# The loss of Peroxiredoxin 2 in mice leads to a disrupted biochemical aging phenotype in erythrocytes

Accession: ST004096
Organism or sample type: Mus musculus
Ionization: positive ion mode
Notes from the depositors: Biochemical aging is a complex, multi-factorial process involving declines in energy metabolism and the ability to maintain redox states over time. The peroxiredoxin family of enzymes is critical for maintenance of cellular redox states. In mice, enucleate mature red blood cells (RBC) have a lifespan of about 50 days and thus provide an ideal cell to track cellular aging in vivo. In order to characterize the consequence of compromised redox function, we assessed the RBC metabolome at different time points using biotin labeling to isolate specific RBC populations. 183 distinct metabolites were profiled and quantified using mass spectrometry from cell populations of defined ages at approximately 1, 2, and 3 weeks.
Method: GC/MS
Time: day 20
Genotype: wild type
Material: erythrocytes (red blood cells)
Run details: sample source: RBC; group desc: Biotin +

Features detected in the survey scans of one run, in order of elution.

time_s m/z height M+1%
195 96.1 1.6e5 -
195 282.2 9.9e4 -
195 68.2 9.5e4 -
195 257.2 7.8e4 -
195 170.3 9.1e4 -
195 112.9 7.5e4 -
195 130.9 1.2e5 -
196 99.5 1.0e5 -
196 97.3 8.5e4 -
196 151.1 6.9e4 -
196 88.2 6.0e4 -
196 150.1 9.6e4 -
196 132.1 8.1e4 -
196 175.2 7.6e4 -
196 119.1 7.5e4 -
197 85.1 6.9e4 -
197 117.1 2.1e5 -
197 158.1 1.4e5 -
197 83.1 7.6e4 -
197 54.1 9.0e4 -
197 61.0 6.7e4 -
197 206.4 1.9e5 -
197 63.1 7.8e4 -
197 113.6 7.8e4 -
198 144.3 1.8e5 -
198 206.0 1.5e5 -
198 209.1 1.2e5 -
198 115.2 9.5e4 -
198 204.1 2.0e5 22
198 88.2 1.3e5 -
198 66.9 6.0e4 -
198 87.2 9.5e4 -
198 196.1 8.3e4 -
198 90.0 6.4e4 -
199 177.0 7.7e4 -
200 86.0 1.2e5 -
200 282.5 1.0e5 -
201 99.1 2.2e5 -
201 104.0 1.4e5 -
201 142.4 7.2e4 -
201 104.3 8.6e4 -
202 65.4 1.8e5 -
202 119.2 8.8e4 -
202 50.8 7.5e4 -
202 133.1 2.7e5 -
202 52.2 1.7e5 -
202 202.2 1.6e5 -
202 112.9 1.5e5 -
202 130.1 1.5e5 -
202 132.1 1.4e5 -
202 129.2 7.7e4 -
202 204.1 1.2e5 -
202 190.0 8.8e4 -
202 158.0 8.0e4 -
202 113.4 6.7e4 -
203 84.1 1.4e5 -
203 280.7 9.8e4 -
204 65.1 6.3e4 -
204 156.1 1.2e5 -
204 99.2 9.2e4 -
204 113.1 8.8e4 -
204 237.1 6.0e4 -
204 114.2 1.7e5 -
204 67.1 1.6e5 -
204 128.1 1.4e5 -
204 53.0 1.2e5 -
204 88.1 1.0e5 -
204 140.3 8.5e4 -
204 89.3 8.1e4 -
204 155.1 6.8e4 -
204 141.1 1.8e5 -
204 132.1 1.6e5 -
204 63.9 1.1e5 -
204 96.1 1.0e5 -
204 89.1 9.8e4 -
205 126.2 6.9e4 -
205 241.2 6.3e4 -
205 242.1 7.8e4 -
205 50.4 6.0e4 -
205 267.1 7.7e4 -
206 128.2 1.6e5 -
206 173.1 7.5e4 -
206 102.1 2.7e5 -
206 114.3 1.1e5 -
206 156.8 7.0e4 -
206 98.0 6.5e4 -
207 128.9 1.6e5 -
207 283.1 7.3e4 -
208 221.1 6.2e4 -
209 191.2 2.1e5 -
209 119.1 1.6e5 -
209 103.1 1.6e5 -
209 170.0 1.4e5 -
209 169.0 1.1e5 -
209 104.0 8.9e4 -
209 97.2 8.9e4 -
209 159.2 6.9e4 -
209 158.1 2.7e5 -
209 118.1 2.5e5 -
209 132.1 2.0e5 -
209 80.6 1.4e5 -
209 128.1 1.3e5 -
209 144.1 1.2e5 -
209 96.7 1.1e5 -
209 157.5 8.6e4 -
210 98.2 1.9e5 -
210 95.8 6.3e4 -
210 237.1 9.2e4 -
210 110.6 1.0e5 -
210 53.0 1.2e5 -
210 187.1 1.1e5 -
211 51.1 8.9e4 -
211 52.0 8.7e4 -
211 161.9 1.5e5 -
212 178.1 2.6e5 20
212 151.0 2.0e5 -
212 187.4 1.2e5 -
212 194.2 8.4e4 -
212 169.5 1.6e5 -
212 186.1 1.1e5 -
212 205.1 7.1e4 -
213 170.1 2.6e5 -
213 63.0 9.7e4 -
213 111.0 6.4e4 -
213 96.9 1.4e5 -
213 139.1 1.0e5 -
213 66.6 8.4e4 -
213 140.0 2.4e5 -
213 53.1 2.4e5 -
213 97.2 2.3e5 -
213 112.1 1.7e5 -
213 82.1 1.7e5 -
213 67.2 1.6e5 -
213 79.1 1.5e5 -
213 83.0 1.5e5 -
213 88.1 1.5e5 -
213 96.1 1.4e5 -
213 81.1 1.1e5 -
213 126.2 7.9e4 -
213 93.2 6.0e4 -
213 194.1 9.6e4 -
213 51.1 7.3e4 -
214 280.4 6.5e4 -
214 206.5 1.6e5 -
214 133.1 1.2e5 -
214 91.2 6.6e4 -
214 99.8 1.9e5 -
215 187.7 1.8e5 -
215 209.3 1.1e5 -
215 130.7 8.2e4 -
216 190.6 8.9e4 -
216 55.0 8.5e4 -
216 103.2 8.2e4 -
216 54.1 6.0e4 -
217 120.2 1.7e5 -
217 63.0 7.2e4 -
217 190.2 7.0e4 -
217 85.6 8.0e4 -
217 79.1 8.0e4 -
218 68.3 8.3e4 -
218 91.0 6.5e4 -
219 145.1 9.7e4 -
219 93.1 8.5e4 -
219 205.9 6.8e4 -
219 70.1 2.4e5 -
219 85.2 1.7e5 -
219 78.1 9.3e4 -
220 57.1 2.2e5 -
220 54.1 8.5e4 -
220 156.3 6.4e4 -
220 100.1 2.5e5 -
220 56.1 2.5e5 -
220 115.6 2.2e5 -
220 157.3 1.9e5 -
220 102.0 1.9e5 -
220 173.2 1.5e5 -
220 98.1 9.8e4 -
220 155.9 9.5e4 -
220 172.4 8.2e4 -
220 128.1 1.4e5 -
220 101.2 8.8e4 -
220 66.1 6.3e4 -
221 279.7 9.2e4 -
221 267.2 9.2e4 19
221 264.8 7.6e4 -
221 265.6 6.7e4 -
221 265.1 2.5e5 23
221 193.1 2.2e5 -
221 209.1 1.4e5 -
221 105.1 1.4e5 -
221 249.2 1.4e5 -
221 248.6 1.1e5 -
221 252.1 7.6e4 25
221 163.1 6.3e4 -
222 85.3 1.1e5 -
222 51.1 6.6e4 -
222 79.4 5.9e4 -
222 190.1 1.5e5 -
222 149.1 1.2e5 -
222 95.7 1.2e5 -
